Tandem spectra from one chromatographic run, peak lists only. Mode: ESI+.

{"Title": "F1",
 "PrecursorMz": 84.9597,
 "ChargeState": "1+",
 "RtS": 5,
 "mz": [61.3939],
 "intensity": [1000]}

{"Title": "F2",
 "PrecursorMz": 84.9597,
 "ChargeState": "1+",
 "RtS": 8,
 "mz": [68.9403,61.9265,60.9729,62.9065,61.9613],
 "intensity": [1000,941,778,130,52]}

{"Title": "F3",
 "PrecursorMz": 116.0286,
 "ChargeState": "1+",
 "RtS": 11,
 "mz": [60.9869,68.0058,75.0010,74.9301,90.9025,70.0658,72.9853,62.9811,61.0221],
 "intensity": [1000,356,188,175,138,129,104,67,41]}

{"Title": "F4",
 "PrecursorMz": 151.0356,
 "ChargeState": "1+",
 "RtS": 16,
 "mz": [68.9823,66.0191,82.0131,70.9791,104.9581,122.9688,67.0184,65.9259,110.9240,84.9348,66.9321,68.0155,96.9903,66.0413,82.0627,110.0081],
 "intensity": [1000,957,768,307,292,269,251,248,144,120,95,62,60,49,44,43]}

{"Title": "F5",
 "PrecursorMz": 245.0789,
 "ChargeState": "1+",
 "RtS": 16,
 "mz": [84.9617,209.8733,212.9427,189.1340,154.9504,155.8579,203.1247,137.9607,82.0808,214.1274,146.8145,213.2011],
 "intensity": [1000,908,773,712,555,495,278,276,222,135,104,47]}

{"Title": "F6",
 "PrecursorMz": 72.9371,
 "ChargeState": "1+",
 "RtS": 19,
 "mz": [72.9362],
 "intensity": [1000]}

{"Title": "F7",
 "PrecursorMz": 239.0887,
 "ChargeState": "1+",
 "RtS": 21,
 "mz": [169.8736,84.9603,218.8960,152.8918,198.9277,114.8698,169.9178],
 "intensity": [1000,696,681,403,291,101,100]}

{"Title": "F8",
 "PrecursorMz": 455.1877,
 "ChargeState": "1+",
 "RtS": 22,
 "mz": [455.1884,347.7605,399.1578,74.9316,418.4185,421.7540,90.9754,368.8016,391.7986,418.8306,398.7730,378.8355,66.0237,438.7322,393.7771,113.0847,270.9941,428.9456,410.7388,347.8208,428.9735,74.9491,273.2816,333.1408,421.0618,347.8627,90.9966],
 "intensity": [1000,717,714,433,433,310,303,300,264,258,257,256,245,225,126,125,116,116,105,79,74,64,59,47,44,39,30]}

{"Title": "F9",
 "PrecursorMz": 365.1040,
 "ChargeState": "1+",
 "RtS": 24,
 "mz": [316.8568,287.8050,300.8924,329.8010,218.8634,267.9148,136.0619,303.7991,301.8061,279.8652,305.8540,365.1028,291.8650,312.8295,301.8264,304.0793,258.9693,287.9501,200.8592,287.8488,242.8249,136.0943],
 "intensity": [1000,994,820,772,764,748,683,674,595,591,536,315,309,283,223,193,183,141,132,132,106,46]}

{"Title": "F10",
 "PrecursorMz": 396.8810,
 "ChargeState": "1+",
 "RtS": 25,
 "mz": [136.0613,366.0414,333.7794,297.8453,356.1413,379.7892,138.9607,282.8855,307.7524,230.9969,361.0728,363.3958,155.0712,333.8267,361.0450,231.1138,334.0557,136.1143,286.1103,314.8528,386.2740,339.7665,257.2254,360.3444,379.8597],
 "intensity": [1000,725,620,564,517,479,457,442,415,342,329,327,254,180,174,168,133,112,104,99,72,69,55,55,42]}

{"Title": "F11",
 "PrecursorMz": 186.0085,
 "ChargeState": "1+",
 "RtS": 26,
 "mz": [96.9608,60.9381,100.9639,102.9529,96.9804,103.9574,157.8879,97.9628,72.0434,93.9743,101.9626,108.9072,78.9980,131.0732,97.0028],
 "intensity": [1000,207,198,183,180,175,139,131,130,123,93,88,88,54,43]}

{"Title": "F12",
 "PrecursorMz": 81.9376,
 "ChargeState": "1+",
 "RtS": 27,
 "mz": [81.9380,72.0227,63.2695],
 "intensity": [1000,146,123]}

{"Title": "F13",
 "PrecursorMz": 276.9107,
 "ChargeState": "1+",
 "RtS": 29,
 "mz": [136.0626,240.9383,209.8861,220.9177,224.7959,259.2335,260.2220,136.1146],
 "intensity": [1000,881,489,402,201,186,102,73]}

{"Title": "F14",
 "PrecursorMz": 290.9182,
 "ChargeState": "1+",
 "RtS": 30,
 "mz": [160.1298,206.0686,184.9680,97.0250,93.0699,172.8604,223.2634,93.0880,146.8725,185.0107,206.1299,185.0393],
 "intensity": [1000,797,786,732,644,352,188,156,87,87,82,42]}

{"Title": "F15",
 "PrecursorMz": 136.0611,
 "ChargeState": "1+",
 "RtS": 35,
 "mz": [118.9207,120.9526,121.0399,65.0377,65.9545,68.0483,60.9870,97.0046,96.8952,104.8661,119.8712],
 "intensity": [1000,518,420,329,319,294,229,139,126,62,57]}

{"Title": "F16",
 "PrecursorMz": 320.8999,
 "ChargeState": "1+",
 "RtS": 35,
 "mz": [108.0416,232.8430,136.0596,240.8369,302.8876,115.9804,111.0394,269.8512,258.8967,286.0338,108.0896,156.9958,258.9972,232.9091],
 "intensity": [1000,854,618,500,445,304,188,147,147,136,59,59,46,41]}

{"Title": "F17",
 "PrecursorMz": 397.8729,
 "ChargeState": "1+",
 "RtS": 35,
 "mz": [148.0618,121.0631,298.3039,326.3515,319.3049,364.8358,339.8771,339.8006,257.8283,382.8152,323.9851,333.7769,326.4028,340.1158,339.8309,121.1276],
 "intensity": [1000,994,947,859,629,501,262,232,228,213,136,124,107,64,62,46]}

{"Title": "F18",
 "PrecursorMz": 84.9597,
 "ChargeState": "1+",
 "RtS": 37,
 "mz": [60.9856,84.9602],
 "intensity": [1000,441]}

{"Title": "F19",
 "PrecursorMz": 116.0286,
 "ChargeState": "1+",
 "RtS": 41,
 "mz": [72.9361,76.9291,60.9859,72.9853,70.0645,75.0005,64.0732,69.0715,72.9590,76.9524,71.9920,73.0242],
 "intensity": [1000,874,863,677,467,369,187,99,97,64,55,50]}

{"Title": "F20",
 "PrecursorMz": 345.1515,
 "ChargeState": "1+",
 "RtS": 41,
 "mz": [136.0613,285.8647,285.8300,296.9065,277.8397,203.8362,222.1420,326.8405,329.8006,257.8181,294.2954,168.7944,287.8033,136.1195],
 "intensity": [1000,271,250,143,115,112,103,103,97,96,79,66,55,53]}

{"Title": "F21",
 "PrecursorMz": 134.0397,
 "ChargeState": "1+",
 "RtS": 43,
 "mz": [63.0021,75.0011,93.0114,60.9875,86.0178,102.0111,118.9188,93.0523,63.0331,86.0574],
 "intensity": [1000,894,892,770,654,593,505,157,73,51]}

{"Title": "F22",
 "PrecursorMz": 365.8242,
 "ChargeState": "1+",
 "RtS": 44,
 "mz": [293.1322,126.0563,330.0580,287.9820,229.8421,308.2744,356.3284,172.0262,243.0419,267.7871,172.0397,280.2558,307.7762,299.8420,319.3048,295.8187,293.2036,286.9288,185.0390,330.1008],
 "intensity": [1000,651,565,455,451,349,300,282,279,208,146,145,145,140,132,108,85,67,52,50]}

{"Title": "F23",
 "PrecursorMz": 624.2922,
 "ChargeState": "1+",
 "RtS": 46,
 "mz": [624.2940,263.1449,606.2829,556.0159,246.1200,556.3215,564.2652,590.1509,582.6315,369.1658,607.2785,543.7238,247.1232,282.1057,247.1026,590.2537,547.6803,459.7784,608.2981,204.0906,84.0533,362.1544,481.6592,289.1845,554.1599,369.4090,263.8009,263.2134],
 "intensity": [1000,208,103,78,76,70,61,59,55,54,45,41,38,32,30,29,28,27,23,22,20,20,19,18,16,15,15,14]}

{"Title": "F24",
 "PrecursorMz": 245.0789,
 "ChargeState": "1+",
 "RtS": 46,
 "mz": [209.8724,204.9648,116.0696,148.0651,129.1367,133.9232,199.8830,136.0620,201.8850,228.9142,211.8676,231.2114,75.0285,180.9254,188.9067],
 "intensity": [1000,654,619,547,471,386,353,349,270,240,225,172,166,146,114]}

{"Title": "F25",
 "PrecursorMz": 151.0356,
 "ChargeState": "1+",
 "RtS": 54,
 "mz": [68.9819,66.0184,110.0084,69.9829,70.9793,68.0156,67.0208,104.9564],
 "intensity": [1000,242,153,138,82,67,63,41]}

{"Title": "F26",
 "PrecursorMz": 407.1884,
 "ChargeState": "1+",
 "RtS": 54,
 "mz": [221.1235,288.1247,263.1468,352.7989,407.1914,264.1475,203.1124,246.1171,273.8480,285.3267,198.9402,375.3592,390.1615,265.2203,158.0787,317.7958,265.1508,317.8578,291.9198,189.0406,203.1437,393.2040,288.2018,257.9429],
 "intensity": [1000,807,793,500,465,370,330,317,275,231,217,136,133,131,123,100,99,77,71,55,50,49,46,44]}

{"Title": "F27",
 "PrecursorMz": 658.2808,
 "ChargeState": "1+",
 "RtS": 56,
 "mz": [582.2740,583.2760,248.9416,584.2700,90.9766,407.1881,591.5422,590.8152,565.2259,274.9413],
 "intensity": [1000,376,123,96,96,71,70,54,49,48]}

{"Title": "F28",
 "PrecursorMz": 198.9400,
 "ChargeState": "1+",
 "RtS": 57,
 "mz": [84.0811,84.9618,112.1102,72.0792,128.9951,102.0885,182.9593],
 "intensity": [1000,424,324,296,282,186,144]}

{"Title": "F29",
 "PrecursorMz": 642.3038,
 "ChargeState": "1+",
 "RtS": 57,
 "mz": [582.2724,583.2759,584.2776,236.9060,226.9492,436.8800,582.7177],
 "intensity": [1000,245,143,96,74,73,44]}

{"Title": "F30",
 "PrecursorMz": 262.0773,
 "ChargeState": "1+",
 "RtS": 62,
 "mz": [133.0398,191.0400,209.2065,252.1009,248.0520,154.9515,133.0967],
 "intensity": [1000,250,123,87,87,78,57]}

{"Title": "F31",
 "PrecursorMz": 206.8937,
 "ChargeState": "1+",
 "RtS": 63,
 "mz": [80.9459,186.0206,116.0400],
 "intensity": [1000,274,200]}

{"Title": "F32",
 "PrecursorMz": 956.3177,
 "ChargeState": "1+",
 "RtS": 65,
 "mz": [782.4313,784.4202,780.4413,842.3819,432.6887,671.0981,190.7906,533.0491,453.0775,660.4233,635.9775,784.4742,697.6990],
 "intensity": [1000,570,377,231,173,141,134,114,113,101,64,63,44]}

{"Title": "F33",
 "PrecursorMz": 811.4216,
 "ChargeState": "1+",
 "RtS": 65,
 "mz": [80.9475,728.3353,764.7395,155.0923,540.5643],
 "intensity": [1000,237,108,72,67]}

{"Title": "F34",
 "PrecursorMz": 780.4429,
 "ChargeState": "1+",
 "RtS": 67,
 "mz": [724.4702,256.8200,432.6938,608.5631,662.5234,372.7348,546.6143,666.5239,112.9204,314.7789,548.6078,104.9159,254.8229,428.7015,354.9924,381.3918,601.5716,593.6548,500.6949,664.1119,488.6934,277.1195],
 "intensity": [1000,814,609,516,356,352,346,317,303,291,276,241,229,191,148,140,109,100,87,58,57,47]}

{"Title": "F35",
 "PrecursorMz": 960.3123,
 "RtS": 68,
 "mz": [782.4374,80.9470,342.9397,509.4424,202.9105,784.4376,888.9048,848.3890,311.2505,645.1196,305.3790,786.4468],
 "intensity": [1000,843,668,255,252,192,189,157,109,102,72,46]}

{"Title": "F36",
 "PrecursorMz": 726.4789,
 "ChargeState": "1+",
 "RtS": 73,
 "mz": [80.9472,436.6801,550.6009,262.8108,378.7206,544.6061,608.5535,493.4581,372.7332,175.1682,493.1644,320.2141,438.6840,554.5909,557.1473,374.7306,317.0892,341.9319,544.6458,621.9440,608.5982,429.8524,560.7664,409.1608,492.7272,107.1297,328.2180],
 "intensity": [1000,517,495,388,378,378,343,207,197,190,186,168,150,138,110,105,103,88,81,77,67,64,62,62,62,58,43]}

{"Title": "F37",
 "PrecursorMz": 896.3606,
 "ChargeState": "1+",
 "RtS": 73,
 "mz": [80.9466,782.4454,815.4708,780.4398,428.6924,594.9849,662.5320,271.7051,664.5200,606.5767,779.5594,781.2894,551.0462,779.3304,781.0269,722.4807,782.8674,780.9005,780.7614,524.4889,664.5779,782.5562,782.9970],
 "intensity": [1000,930,457,449,306,290,281,258,235,190,169,167,151,147,132,115,95,88,60,57,57,51,42]}

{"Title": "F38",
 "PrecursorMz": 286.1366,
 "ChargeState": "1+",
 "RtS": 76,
 "mz": [286.1363,215.1009,215.7896],
 "intensity": [1000,430,54]}

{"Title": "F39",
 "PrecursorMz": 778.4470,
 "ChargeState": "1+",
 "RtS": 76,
 "mz": [546.6064,488.6518,80.9478,662.5260,604.5687,548.6080,428.6958,664.5282,430.6925,602.5714,256.8230,138.9041,720.4803,606.5659,778.4424,665.8279,547.6066,254.8215,547.0829,143.0595,547.4755,255.8491,722.4887,312.7854,258.8497,193.7817,487.0875,429.2402],
 "intensity": [1000,600,517,436,371,362,350,328,298,291,251,233,215,203,151,147,88,86,83,71,71,69,67,64,63,62,59,54]}

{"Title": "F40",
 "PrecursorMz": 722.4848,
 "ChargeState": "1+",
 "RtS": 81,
 "mz": [80.9485,490.6526,254.8266,606.5673,488.6511,372.7365,374.7328,432.6971,314.7764,256.8221,546.6072,550.6064,434.6900,82.9431,666.5098,428.6932,430.6969,198.8613,375.6877,422.3805,257.0671,543.1057,141.1777,430.8195,81.0391,608.5733,491.1490,490.7334],
 "intensity": [1000,965,811,720,587,570,546,530,420,322,247,243,223,186,178,172,133,132,129,125,121,114,112,106,104,87,84,75]}

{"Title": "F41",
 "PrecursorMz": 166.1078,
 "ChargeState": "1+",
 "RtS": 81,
 "mz": [86.0617,118.0845,86.1032,166.1041],
 "intensity": [1000,350,90,56]}

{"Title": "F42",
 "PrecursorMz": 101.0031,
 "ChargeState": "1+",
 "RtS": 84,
 "mz": [60.0812,60.1025,60.1913],
 "intensity": [1000,78,41]}

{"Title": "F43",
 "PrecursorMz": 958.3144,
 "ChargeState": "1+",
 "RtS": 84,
 "mz": [784.4380,80.9479,782.4451,786.4234,200.8545,138.9030,722.4856,254.8208,785.1142,200.8757,780.4332,717.3444,82.9435,782.9255,548.6075,460.5100,91.9042,726.4774,785.8353,780.0500,785.1974,785.9553,372.7329,958.3095,666.5252,783.0814,787.3108,776.4445],
 "intensity": [1000,1000,587,353,329,295,224,204,202,196,193,193,149,137,120,118,115,111,103,97,78,77,77,74,69,67,59,58]}

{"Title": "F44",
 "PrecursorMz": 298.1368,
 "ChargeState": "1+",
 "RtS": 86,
 "mz": [227.1001,298.1353,215.0993,177.0635,156.0650,228.1044,165.0621,185.0879,284.2563,178.0641,253.2018,156.8051],
 "intensity": [1000,882,481,237,218,169,100,82,62,61,48,43]}

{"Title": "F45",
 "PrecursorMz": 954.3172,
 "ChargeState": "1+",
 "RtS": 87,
 "mz": [80.9473,780.4467,782.4397,778.4441,606.5672,838.6765,783.1870,243.8126,724.4721,783.0508,604.5745,603.4629,954.3080,615.0779,660.5242,639.1506,778.8269,644.9047,335.0489,783.1382],
 "intensity": [1000,997,642,507,238,146,108,87,87,84,80,80,68,61,55,53,52,49,48,48]}

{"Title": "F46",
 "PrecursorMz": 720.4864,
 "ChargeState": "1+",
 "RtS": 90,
 "mz": [254.8220,256.8202,546.6148,312.7790,488.6553,604.5707,80.9482,372.7331,314.7805,486.6511,140.8972,546.8397,548.6070,370.7441,433.8173,432.6933,609.7742,491.1736,428.9440,605.5684,374.7372,608.0829,428.7063,546.6854,694.0281,491.0070,289.9930,548.9985],
 "intensity": [1000,951,867,757,735,531,457,439,374,371,230,229,223,182,173,163,136,126,118,111,108,103,82,79,65,61,58,54]}

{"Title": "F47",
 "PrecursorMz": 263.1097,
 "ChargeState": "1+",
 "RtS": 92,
 "mz": [263.1093,89.1046,122.0720,146.0824,208.7614,247.1509,124.9676,171.0957,122.1058],
 "intensity": [1000,240,234,149,77,63,53,25,11]}

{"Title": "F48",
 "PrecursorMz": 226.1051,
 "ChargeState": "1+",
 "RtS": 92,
 "mz": [70.0655,111.0537,139.0944,130.0879,84.0778,114.0509,210.1682,139.1199,111.1053],
 "intensity": [1000,800,655,439,200,110,101,77,41]}

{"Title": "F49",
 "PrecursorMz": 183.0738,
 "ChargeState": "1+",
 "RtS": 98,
 "mz": [70.0485,142.0397,111.0916,122.0943,97.9722,95.0159,70.0843,142.0751],
 "intensity": [1000,840,400,300,294,113,81,65]}

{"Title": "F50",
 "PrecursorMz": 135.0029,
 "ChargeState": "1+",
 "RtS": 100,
 "mz": [94.0658,64.5977],
 "intensity": [1000,44]}

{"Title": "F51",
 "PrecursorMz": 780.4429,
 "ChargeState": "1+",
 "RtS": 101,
 "mz": [664.5212,780.4404,548.6097,666.5173,254.8238,256.8197,724.4825,546.6055,488.6517,606.5623,546.7645,550.6077,662.5270,430.6941,432.6885,604.5720,82.9442,372.7370,80.9475,370.7423,434.6787,311.8760,428.6960,745.0274,550.2395,720.4839,665.4039,549.0010],
 "intensity": [1000,679,578,510,472,309,302,248,240,229,227,217,209,203,171,167,164,148,146,137,135,127,125,111,105,93,81,74]}

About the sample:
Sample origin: Homo sapiens
Instrument: 6540 Q-TOF LC/MS
Study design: Human MAIT cells from healthy donors were stimulated for 16 h with cytokines (IL-12/IL-18), anti-CD3/CD28 antibodies or both, and compared with unstimulated cells. The study asks how TCR-dependent and TCR-independent stimulation change the intracellular metabolome.
Treatment: anti-CD3/CD28 antibodies
Material: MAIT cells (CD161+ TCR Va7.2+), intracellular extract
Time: 16 h
Dataset: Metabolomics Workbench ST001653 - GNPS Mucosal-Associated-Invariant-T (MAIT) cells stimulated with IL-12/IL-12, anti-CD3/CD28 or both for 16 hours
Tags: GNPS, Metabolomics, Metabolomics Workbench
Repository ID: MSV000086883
